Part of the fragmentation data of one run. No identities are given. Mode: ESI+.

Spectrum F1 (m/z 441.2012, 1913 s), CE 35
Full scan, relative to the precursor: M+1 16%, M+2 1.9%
250.2411|4 251.1312|100 252.1843|4

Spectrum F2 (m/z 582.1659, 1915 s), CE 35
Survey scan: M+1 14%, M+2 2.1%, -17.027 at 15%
189.0041|14 207.0693|44 230.9988|53 249.0596|62 261.1311|4 272.9874|5 303.0391|5 305.0431|5 317.0926|10 335.1368|17 353.0819|100 370.9717|7 388.9197|54 406.3329|15 407.0691|29 424.8493|11 442.1803|11 564.1356|5

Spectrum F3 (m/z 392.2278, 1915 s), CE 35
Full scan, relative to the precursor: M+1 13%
120.9848|14 139.1301|29 148.9801|88 149.9673|34 167.0167|100 184.8979|11 212.0729|34 230.0656|31 261.3264|6 279.0769|17 279.8099|6 314.1912|5 340.1759|5 348.2047|14 354.2791|13 374.1564|39 375.1038|7 383.1490|15

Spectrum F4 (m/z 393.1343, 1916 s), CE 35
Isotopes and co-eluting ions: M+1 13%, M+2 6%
141.0262|7 148.9786|8 167.0589|20 185.0075|8 213.0002|100 230.9965|85 357.2585|11 375.1679|22

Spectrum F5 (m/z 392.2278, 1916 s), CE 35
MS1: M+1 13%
132.9914|16 145.0936|10 148.9743|6 151.0503|51 162.9149|11 167.0508|11 213.0978|31 214.0480|100 230.9506|41 232.0479|67 238.2434|6 247.1280|11 249.1263|6 312.7782|14 330.7404|11 358.3302|8 376.1181|36 377.3700|8

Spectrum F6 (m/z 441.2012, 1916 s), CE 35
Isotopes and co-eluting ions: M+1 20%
251.2114|100 252.1322|3

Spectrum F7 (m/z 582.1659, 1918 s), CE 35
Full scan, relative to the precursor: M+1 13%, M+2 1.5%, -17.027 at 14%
165.0553|9 188.9899|32 202.9999|6 207.0307|56 231.0717|39 249.1114|82 323.0645|6 335.1104|6 353.1351|100 371.0848|15 388.8923|71 405.4672|15 406.6894|27 407.3412|8 424.9437|8 442.1241|24 563.1530|7 564.1440|5

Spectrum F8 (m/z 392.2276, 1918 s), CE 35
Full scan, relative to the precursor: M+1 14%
120.9762|18 138.8727|7 148.9856|100 149.8832|15 151.1285|4 167.0611|92 211.9547|15 229.9220|13 243.8877|4 245.1562|4 261.7475|6 262.8673|4 278.9325|29 280.0076|11 338.9596|11 347.2253|10 374.3301|23 383.3225|9

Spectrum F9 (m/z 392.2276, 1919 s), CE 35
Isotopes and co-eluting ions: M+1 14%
133.0773|25 151.0533|61 162.8990|14 168.2151|10 168.9858|8 213.0262|37 214.1008|100 226.0779|21 231.0898|37 232.0627|66 312.2197|8 313.2081|6 331.2037|10 340.1509|6 342.3262|8 358.2213|13 376.3131|37 380.3265|9

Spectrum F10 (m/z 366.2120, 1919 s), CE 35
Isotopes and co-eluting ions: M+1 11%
133.0561|15 151.0426|27 162.8611|23 169.0762|15 172.8092|7 187.0565|7 191.0574|8 201.2386|12 273.2635|20 302.2332|9 312.3192|15 312.9229|22 320.9265|11 330.3959|36 331.1752|65 336.0912|18 347.9651|100 348.8451|72

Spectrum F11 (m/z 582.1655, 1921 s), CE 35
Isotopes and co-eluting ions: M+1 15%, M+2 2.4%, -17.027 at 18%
207.0459|34 217.1548|4 231.0953|27 249.0779|34 309.8012|4 353.1211|100 388.8948|29 405.2598|21 407.1142|24 442.1956|17 448.3611|3 449.2125|11 511.2056|6 516.9095|5 537.0302|5 563.2770|12 564.5099|9

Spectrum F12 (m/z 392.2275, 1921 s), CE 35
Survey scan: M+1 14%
123.0514|15 133.0711|31 151.0484|91 167.0947|9 168.1688|11 168.9730|33 213.0721|40 214.0921|83 214.9703|15 225.9003|11 231.1605|46 232.0173|100 301.3134|15 303.2317|10 308.0857|12 375.9240|38 382.1630|13 385.1150|17

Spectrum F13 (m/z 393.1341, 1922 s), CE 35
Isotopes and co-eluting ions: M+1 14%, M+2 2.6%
141.0433|4 148.9818|10 150.1376|4 167.0659|36 168.0145|6 184.9196|8 213.0245|100 231.0218|69 237.1912|4 303.2576|5 347.1403|4 357.1832|8 375.1930|22

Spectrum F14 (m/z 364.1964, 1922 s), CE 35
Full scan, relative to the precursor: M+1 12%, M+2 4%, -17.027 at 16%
120.9800|5 167.0170|100 184.9770|78 260.0906|13 283.0255|9 292.3661|5 293.1869|7 307.2781|5 318.8705|15 327.9980|18 329.3474|19 332.2328|7 342.2428|8 346.1766|61 347.3816|28 355.1357|55

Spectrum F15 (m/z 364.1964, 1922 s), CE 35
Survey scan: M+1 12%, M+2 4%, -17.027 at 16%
151.0992|10 167.9617|12 169.0042|17 191.0795|13 276.2440|8 290.0544|10 294.3147|13 303.0311|8 305.1906|14 320.9534|17 330.3682|31 331.0641|67 337.8601|7 343.1809|12 348.1333|100 349.0151|40 352.3629|13 356.9843|25

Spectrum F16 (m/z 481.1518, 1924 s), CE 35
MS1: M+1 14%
332.1523|11 333.1580|100 350.2507|4 351.1863|25 462.4067|5 463.2885|21

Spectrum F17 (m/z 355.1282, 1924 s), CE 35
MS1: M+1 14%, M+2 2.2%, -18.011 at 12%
174.9927|4 193.0486|9 337.1071|100

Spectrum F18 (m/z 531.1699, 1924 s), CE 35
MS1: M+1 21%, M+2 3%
177.0014|100 265.1371|8 332.3319|10 339.2551|21 345.0981|10 369.0025|6 409.2427|8 413.0895|6 439.0276|7 484.9828|8 513.1215|26 522.2458|45

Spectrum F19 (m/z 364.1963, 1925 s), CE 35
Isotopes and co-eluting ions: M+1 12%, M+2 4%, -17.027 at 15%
139.0058|29 158.9748|10 167.0419|100 173.1245|9 179.1317|17 185.1469|91 216.1042|11 241.1259|13 286.8923|35 292.0062|9 304.3288|11 304.9388|11 310.7262|9 339.6874|16 342.0097|9 346.1057|65 346.8963|28 355.0987|45

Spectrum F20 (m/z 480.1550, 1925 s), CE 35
332.1921|100 333.2409|17 350.2197|28 461.4784|10 462.3016|21

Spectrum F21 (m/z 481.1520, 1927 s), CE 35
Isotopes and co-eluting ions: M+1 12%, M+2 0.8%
332.0873|13 333.1647|100 350.2418|4 351.2475|26 462.2414|6 463.2101|22

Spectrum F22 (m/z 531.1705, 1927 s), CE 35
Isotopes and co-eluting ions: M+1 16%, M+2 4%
177.0800|100 246.8288|10 269.2105|7 311.2887|8 323.1092|6 327.0522|10 333.0374|5 337.9392|6 369.0113|22 394.3440|7 427.3620|4 433.2589|10 446.8886|8 466.2394|8 494.3831|8 513.2283|17 522.5212|17 524.8565|8

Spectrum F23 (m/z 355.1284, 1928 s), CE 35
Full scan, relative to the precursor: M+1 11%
175.0362|6 193.0643|16 337.2145|100

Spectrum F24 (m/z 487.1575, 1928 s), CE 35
251.1522|7 339.1274|4 355.1908|100 381.2604|34 398.3978|11 399.1520|62

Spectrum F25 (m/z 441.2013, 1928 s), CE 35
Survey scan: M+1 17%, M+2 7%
250.1180|3 251.1197|100 252.1747|4

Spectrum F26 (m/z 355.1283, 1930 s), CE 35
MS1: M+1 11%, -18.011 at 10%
175.0690|6 193.0790|16 337.0847|100

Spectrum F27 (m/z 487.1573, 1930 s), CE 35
251.0961|4 355.1840|100 381.2550|21 398.3176|5 399.2267|35

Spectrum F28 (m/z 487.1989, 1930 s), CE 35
251.1825|4 355.2513|100 381.3066|22 399.2223|36

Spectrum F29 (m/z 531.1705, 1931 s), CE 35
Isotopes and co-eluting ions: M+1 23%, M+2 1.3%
176.9553|100 286.0878|18 303.1444|17 338.7643|46 401.1874|35 407.1492|25 437.5361|49 449.6558|33 485.3276|41 495.1913|45 509.6057|71 513.2121|71 514.7432|29

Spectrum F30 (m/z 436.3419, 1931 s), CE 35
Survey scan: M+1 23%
390.9738|100 418.3041|9 419.1346|4 430.0772|5

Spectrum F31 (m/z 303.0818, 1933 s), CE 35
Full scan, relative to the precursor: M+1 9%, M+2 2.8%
139.9784|10 141.0260|100 162.9841|7

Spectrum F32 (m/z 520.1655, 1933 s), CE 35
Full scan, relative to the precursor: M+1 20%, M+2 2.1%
146.8582|21 163.0187|21 164.9898|12 308.9573|72 319.0491|4 320.8903|100 323.1109|39 333.7643|7 338.7776|56 356.3252|5 454.5388|5 475.4897|4 484.7598|41 485.3715|8 498.2668|7 501.5036|5 502.5294|36 510.5972|5

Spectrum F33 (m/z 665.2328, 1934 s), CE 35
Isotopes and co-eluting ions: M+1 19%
251.1959|6 307.2832|3 365.1788|3 497.3740|5 527.2812|100 528.3430|11

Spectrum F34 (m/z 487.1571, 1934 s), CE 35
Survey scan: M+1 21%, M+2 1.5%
355.1984|100 381.2697|11 399.2130|17 469.1295|3

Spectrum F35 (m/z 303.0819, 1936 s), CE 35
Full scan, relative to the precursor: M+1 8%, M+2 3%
139.9994|11 140.9590|100 162.9327|7

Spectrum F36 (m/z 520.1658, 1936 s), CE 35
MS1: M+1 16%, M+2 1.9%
162.8889|19 165.0382|20 177.1101|6 302.9788|10 308.1569|9 309.0728|50 320.9286|66 323.1682|29 338.9627|100 356.1140|9 418.3574|7 466.8240|11 474.4923|9 484.3489|12 485.0500|36 501.4714|8 502.3284|16 502.9733|14

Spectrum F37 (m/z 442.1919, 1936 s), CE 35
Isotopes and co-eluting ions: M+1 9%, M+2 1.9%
251.2028|100 252.1930|23 320.9552|34 338.8751|89 407.1175|3 424.9973|3

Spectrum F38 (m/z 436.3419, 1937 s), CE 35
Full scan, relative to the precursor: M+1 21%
148.9019|4 391.0131|100 414.9179|4 418.1488|15

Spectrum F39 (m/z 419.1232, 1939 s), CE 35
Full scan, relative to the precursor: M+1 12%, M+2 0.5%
286.1040|7 287.1044|100

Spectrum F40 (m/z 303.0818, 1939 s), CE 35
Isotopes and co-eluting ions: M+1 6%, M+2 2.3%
139.9355|11 140.9250|100 162.9837|8

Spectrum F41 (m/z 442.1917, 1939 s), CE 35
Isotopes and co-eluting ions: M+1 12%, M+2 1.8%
212.8637|4 251.2069|37 252.1165|17 320.8213|45 338.8469|100 367.9370|5 424.1616|5 433.2183|5

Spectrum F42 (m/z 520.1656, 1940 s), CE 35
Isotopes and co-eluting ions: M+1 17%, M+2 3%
146.9378|18 163.0208|19 165.0591|20 309.0059|61 316.1543|5 320.9177|100 323.2012|25 339.0704|62 340.7424|8 344.0961|10 356.1721|22 361.3583|5 485.0447|23 493.1680|5 498.9093|8 502.1387|31 505.8784|6 512.0284|7

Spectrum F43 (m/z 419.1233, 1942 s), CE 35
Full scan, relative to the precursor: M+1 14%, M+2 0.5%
286.2612|5 287.1157|100

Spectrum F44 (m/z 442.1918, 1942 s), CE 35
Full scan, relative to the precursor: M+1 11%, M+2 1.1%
251.2778|20 252.3077|6 321.0751|34 338.8903|100 374.3186|4 424.4563|4

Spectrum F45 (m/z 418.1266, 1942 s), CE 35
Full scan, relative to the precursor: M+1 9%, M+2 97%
286.1436|100

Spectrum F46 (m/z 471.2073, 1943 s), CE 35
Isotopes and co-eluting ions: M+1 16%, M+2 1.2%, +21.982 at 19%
136.8799|18 206.9403|15 272.8329|21 275.2524|21 317.2622|27 339.0746|100 349.1642|17 391.1437|17 399.1284|21 413.8940|32 415.8970|17 430.1000|14 435.4074|36 447.0322|15 453.3112|58 462.4151|40

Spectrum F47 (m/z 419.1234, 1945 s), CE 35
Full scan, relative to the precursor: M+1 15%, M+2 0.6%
286.1145|6 287.0919|100

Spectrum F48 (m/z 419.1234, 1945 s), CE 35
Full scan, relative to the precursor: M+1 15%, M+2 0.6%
273.1661|6 287.0889|100 288.1029|38

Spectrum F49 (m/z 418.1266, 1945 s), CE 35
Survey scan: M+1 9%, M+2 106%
286.1332|100

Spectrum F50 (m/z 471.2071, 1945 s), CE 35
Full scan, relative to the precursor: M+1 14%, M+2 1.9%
219.2268|9 290.8687|8 308.2111|8 320.9366|15 338.9710|38 407.4471|9 425.0819|24 427.1164|10 427.7807|8 441.3799|18 453.1316|100 461.7317|6

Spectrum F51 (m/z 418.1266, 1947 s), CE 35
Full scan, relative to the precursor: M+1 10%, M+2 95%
272.1592|4 286.1196|100

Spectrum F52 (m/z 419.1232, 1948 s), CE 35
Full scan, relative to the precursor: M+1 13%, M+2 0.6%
273.1426|6 287.0679|100 288.1124|41

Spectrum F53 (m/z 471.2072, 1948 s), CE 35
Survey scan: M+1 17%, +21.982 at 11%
250.1433|20 308.8425|12 320.9791|33 331.2743|12 339.0630|18 349.1716|16 365.4387|17 381.1548|100 395.2426|9 397.7353|20 425.5108|18 453.2907|80 462.7193|22

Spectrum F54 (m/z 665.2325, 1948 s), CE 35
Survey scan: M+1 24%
251.2169|7 527.3249|100 528.3463|9 647.3685|3

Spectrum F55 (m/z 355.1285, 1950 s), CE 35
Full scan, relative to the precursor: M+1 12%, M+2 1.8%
175.0021|6 193.0139|16 337.1687|100

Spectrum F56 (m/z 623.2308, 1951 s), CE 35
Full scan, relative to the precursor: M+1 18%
281.2977|14 283.2456|51 328.7874|47 330.1273|17 341.0376|15 379.1655|21 382.9835|18 415.3289|57 461.2283|44 474.6984|15 490.5664|15 493.3443|100 495.3560|21 517.4466|20 542.2950|17 577.1786|29 591.1443|31 605.1943|73

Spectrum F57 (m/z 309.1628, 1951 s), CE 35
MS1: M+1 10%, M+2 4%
217.0942|56 245.1309|100 263.1272|10 291.1886|6

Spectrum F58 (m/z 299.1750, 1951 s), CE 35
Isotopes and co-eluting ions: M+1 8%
111.0051|4 169.0838|31 223.1210|6 241.0920|100 253.0125|11 281.0884|26

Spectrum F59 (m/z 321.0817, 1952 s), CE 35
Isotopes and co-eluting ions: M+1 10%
126.8306|6 133.1030|7 144.9737|20 162.9399|37 189.0368|4 191.0712|47 207.0109|6 215.0993|6 222.9744|11 230.1317|4 243.0328|3 252.8137|3 271.2872|4 278.2467|3 285.0852|21 288.3387|6 300.0886|7 303.1140|100

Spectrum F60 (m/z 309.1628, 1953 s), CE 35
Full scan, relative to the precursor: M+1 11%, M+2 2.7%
217.1521|52 245.1128|100 263.1026|11 291.0892|5

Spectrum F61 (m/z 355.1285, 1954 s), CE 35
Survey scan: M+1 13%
175.0552|8 193.0035|13 233.0494|6 313.2791|4 319.1345|3 337.2252|100

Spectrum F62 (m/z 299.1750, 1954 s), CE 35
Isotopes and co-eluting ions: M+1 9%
110.9729|5 169.1384|35 223.0544|5 241.0929|100 253.1484|8 281.1066|18

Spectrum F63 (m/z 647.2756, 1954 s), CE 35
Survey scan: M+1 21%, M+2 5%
264.9044|14 311.0126|43 404.8680|17 485.0116|20 517.2890|15 525.1685|15 611.3005|20 629.1422|100 630.4903|41 632.9863|24 633.5984|17 634.6065|30

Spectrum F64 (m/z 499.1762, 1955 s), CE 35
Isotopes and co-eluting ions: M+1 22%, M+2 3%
233.1856|5 263.0576|3 359.2465|34 370.7200|4 393.4056|4 400.3876|6 403.4588|6 433.0925|4 451.0042|44 455.2711|5 463.2260|23 481.1884|100 489.8864|11

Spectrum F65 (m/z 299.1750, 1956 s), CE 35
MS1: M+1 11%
111.0151|5 130.9823|3 169.0763|32 223.0408|4 241.0714|100 253.0932|6 281.1357|18

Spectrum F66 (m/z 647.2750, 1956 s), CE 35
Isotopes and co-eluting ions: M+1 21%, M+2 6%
340.9041|20 413.1292|23 461.3438|40 485.3755|20 489.6915|63 538.9012|40 561.4420|40 601.2000|34 629.4590|100

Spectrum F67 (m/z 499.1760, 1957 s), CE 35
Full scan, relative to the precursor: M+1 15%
291.3075|8 319.3428|7 337.4180|7 345.1557|10 351.2067|11 359.0457|25 365.4268|6 390.4531|9 409.4812|12 414.6824|7 439.0740|6 451.1334|48 453.2790|8 460.8672|15 462.9832|22 481.3416|100 482.7210|10 493.3344|10

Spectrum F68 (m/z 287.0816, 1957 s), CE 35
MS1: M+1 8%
120.9947|19 141.0305|30 167.0400|100 269.1165|6

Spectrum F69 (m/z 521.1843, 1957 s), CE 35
147.1638|32 269.2339|20 308.8505|46 309.8806|25 320.8131|84 339.0384|56 339.8665|23 359.3655|56 391.1472|25 457.1696|20 458.0179|18 459.4460|57 473.2713|25 477.5408|28 481.9862|18 485.3480|99 487.2340|20 503.3060|100

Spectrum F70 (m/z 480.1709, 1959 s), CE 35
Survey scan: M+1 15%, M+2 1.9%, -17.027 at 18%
186.8284|20 249.2059|18 318.3069|16 332.0872|19 347.2292|53 348.2726|18 358.1473|16 379.4069|40 402.7012|15 405.9496|29 435.3870|15 436.2644|13 439.0755|19 441.3709|15 443.9011|34 461.7205|33 462.3507|25 471.5128|100

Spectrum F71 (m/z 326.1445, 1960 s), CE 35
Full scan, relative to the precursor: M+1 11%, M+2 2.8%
230.9901|18 248.9860|13 268.1384|11 269.1825|57 270.2589|5 272.9894|17 291.0536|100 307.1667|19 308.2158|7

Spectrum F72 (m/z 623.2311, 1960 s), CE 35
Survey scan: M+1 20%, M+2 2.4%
235.0601|10 247.1122|19 283.0102|100 290.9831|12 329.0381|24 337.3800|12 377.0878|9 415.2568|85 417.2402|14 425.3284|13 447.1191|8 457.5342|11 475.3394|13 562.3419|13 579.4948|9 601.2986|11 605.2646|45 614.0110|25

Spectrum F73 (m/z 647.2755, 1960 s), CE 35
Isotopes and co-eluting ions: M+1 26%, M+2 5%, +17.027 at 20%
308.8069|23 311.1312|18 439.2202|11 467.1805|11 479.2269|19 485.2485|22 487.3960|11 492.9835|14 517.0868|22 575.0353|12 587.4377|14 603.4942|19 607.4200|25 612.4425|23 628.7458|68 629.4791|100 630.7068|41

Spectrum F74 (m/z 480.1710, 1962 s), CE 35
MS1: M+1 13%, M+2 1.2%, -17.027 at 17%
228.9896|33 247.2500|62 258.9035|33 330.8569|52 347.1806|100 350.3347|31 350.9974|17 379.2197|67 389.3339|50 401.7271|19 413.9867|50 414.7405|18 420.2494|25 433.4248|15 461.7274|21 470.7868|38 471.5391|75

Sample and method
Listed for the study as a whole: Petroselinum crispum, blank sample
Acquired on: LTQ-FT (Thermo Fisher Scientific)
This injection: treatment: cultivation shelf grown, 15N labeled; cultivar: Paramount; tissue: root
Project: LC-MS analysis of parsley
